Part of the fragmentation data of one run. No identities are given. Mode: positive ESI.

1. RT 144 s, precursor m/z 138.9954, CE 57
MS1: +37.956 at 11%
++++ above 50% of base peak: 72.938 82.919 111.055 124.094

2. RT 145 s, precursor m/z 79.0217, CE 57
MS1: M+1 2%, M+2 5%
++++ above 50% of base peak: 63.998 79.022
+++ 20-50%: 61.011
++ 5-20%: 62.019

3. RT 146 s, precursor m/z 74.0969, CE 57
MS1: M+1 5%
++++ above 50% of base peak: 74.097
++ 5-20%: 56.050
+ below 5%: 57.034 57.070 62.006

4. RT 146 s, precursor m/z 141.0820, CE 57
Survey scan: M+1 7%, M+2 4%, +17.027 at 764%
++++ above 50% of base peak: 66.043 94.071
+++ 20-50%: 93.064 141.082
++ 5-20%: 62.014 76.029 81.031 89.054 90.060 95.050 109.026
+ below 5%: 78.009 81.064 105.045 113.087

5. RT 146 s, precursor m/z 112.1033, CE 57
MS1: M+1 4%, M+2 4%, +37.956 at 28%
++++ above 50% of base peak: 66.043
+++ 20-50%: 60.075

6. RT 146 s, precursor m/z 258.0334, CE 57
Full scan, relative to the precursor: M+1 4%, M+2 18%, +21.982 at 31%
++++ above 50% of base peak: 166.998
+++ 20-50%: 230.039 258.033
++ 5-20%: 55.935 60.075 66.043 72.938 88.915 90.948
+ below 5%: 61.081 185.009 214.044

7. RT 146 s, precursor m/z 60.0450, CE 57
++++ above 50% of base peak: 60.045
+ below 5%: 54.076

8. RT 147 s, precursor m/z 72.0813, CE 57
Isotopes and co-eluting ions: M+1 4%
++++ above 50% of base peak: 55.055 72.081
+++ 20-50%: 57.058
++ 5-20%: 53.039 56.050

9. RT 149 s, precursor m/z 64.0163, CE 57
++++ above 50% of base peak: 50.364 51.584 51.830 52.817 52.997 54.148 54.168 55.101 55.713 56.977 57.293 57.887 58.577 58.591 59.418 59.720 60.597 61.091

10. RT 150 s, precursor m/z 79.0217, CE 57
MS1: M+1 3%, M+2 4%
++++ above 50% of base peak: 63.998 79.022
+++ 20-50%: 61.011
++ 5-20%: 62.019

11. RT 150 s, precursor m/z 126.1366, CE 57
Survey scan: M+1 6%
++++ above 50% of base peak: 62.089
+++ 20-50%: 84.960 126.137

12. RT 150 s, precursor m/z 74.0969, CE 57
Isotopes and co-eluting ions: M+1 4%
++++ above 50% of base peak: 74.097
++ 5-20%: 56.050
+ below 5%: 55.023 57.034 57.070

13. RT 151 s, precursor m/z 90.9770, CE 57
++++ above 50% of base peak: 65.039
+++ 20-50%: 72.999

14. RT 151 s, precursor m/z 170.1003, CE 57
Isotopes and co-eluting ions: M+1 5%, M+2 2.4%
++++ above 50% of base peak: 170.101
++ 5-20%: 55.935
+ below 5%: 68.982 128.951 136.901

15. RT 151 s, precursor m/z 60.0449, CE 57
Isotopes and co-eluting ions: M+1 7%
++++ above 50% of base peak: 60.045
+ below 5%: 57.141

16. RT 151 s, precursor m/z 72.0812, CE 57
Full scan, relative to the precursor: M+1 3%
++++ above 50% of base peak: 55.055 72.081
+++ 20-50%: 57.058
++ 5-20%: 53.039 56.050

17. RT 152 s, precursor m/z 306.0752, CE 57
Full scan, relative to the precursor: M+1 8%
++++ above 50% of base peak: 170.100

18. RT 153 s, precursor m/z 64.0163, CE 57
++++ above 50% of base peak: 51.096 51.125 51.543 51.546 51.651 52.650 53.595 55.555 58.006 58.096 59.220 60.698 61.054 61.393 61.523 62.229

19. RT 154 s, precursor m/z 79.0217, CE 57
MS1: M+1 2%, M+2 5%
++++ above 50% of base peak: 63.998 79.022
+++ 20-50%: 61.011
++ 5-20%: 62.019
+ below 5%: 62.990

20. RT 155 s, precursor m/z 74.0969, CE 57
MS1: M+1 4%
++++ above 50% of base peak: 74.097
++ 5-20%: 56.050
+ below 5%: 57.034 57.070

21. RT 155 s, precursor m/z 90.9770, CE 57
++++ above 50% of base peak: 65.039
+++ 20-50%: 51.373 53.098 59.146 68.794

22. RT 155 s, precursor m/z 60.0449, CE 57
++++ above 50% of base peak: 60.045
+ below 5%: 55.150

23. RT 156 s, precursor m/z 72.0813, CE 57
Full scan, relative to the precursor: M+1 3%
++++ above 50% of base peak: 55.055 72.081
+++ 20-50%: 57.058
++ 5-20%: 56.050
+ below 5%: 53.039

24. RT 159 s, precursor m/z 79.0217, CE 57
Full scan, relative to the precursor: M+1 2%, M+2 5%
++++ above 50% of base peak: 63.998 79.022
+++ 20-50%: 61.011
++ 5-20%: 62.019

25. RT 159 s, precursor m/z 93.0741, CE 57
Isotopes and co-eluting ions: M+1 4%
++++ above 50% of base peak: 93.074
+++ 20-50%: 84.511

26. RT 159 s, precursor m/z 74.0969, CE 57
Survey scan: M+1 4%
++++ above 50% of base peak: 74.097
++ 5-20%: 56.050
+ below 5%: 50.331 50.819 57.034 57.070

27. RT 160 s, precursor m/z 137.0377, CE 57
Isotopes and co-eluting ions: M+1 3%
++++ above 50% of base peak: 98.125 137.037

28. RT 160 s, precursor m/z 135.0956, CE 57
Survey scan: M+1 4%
++++ above 50% of base peak: 93.074 135.096
++ 5-20%: 90.074

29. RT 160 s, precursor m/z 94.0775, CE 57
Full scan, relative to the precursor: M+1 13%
++++ above 50% of base peak: 52.092 55.164 56.901 61.079 71.508

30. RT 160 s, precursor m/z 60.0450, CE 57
++++ above 50% of base peak: 60.045
+++ 20-50%: 60.064
+ below 5%: 59.071 60.081

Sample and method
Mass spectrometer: Thermo Q Exactive HF hybrid Orbitrap
Run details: run type: blank
Data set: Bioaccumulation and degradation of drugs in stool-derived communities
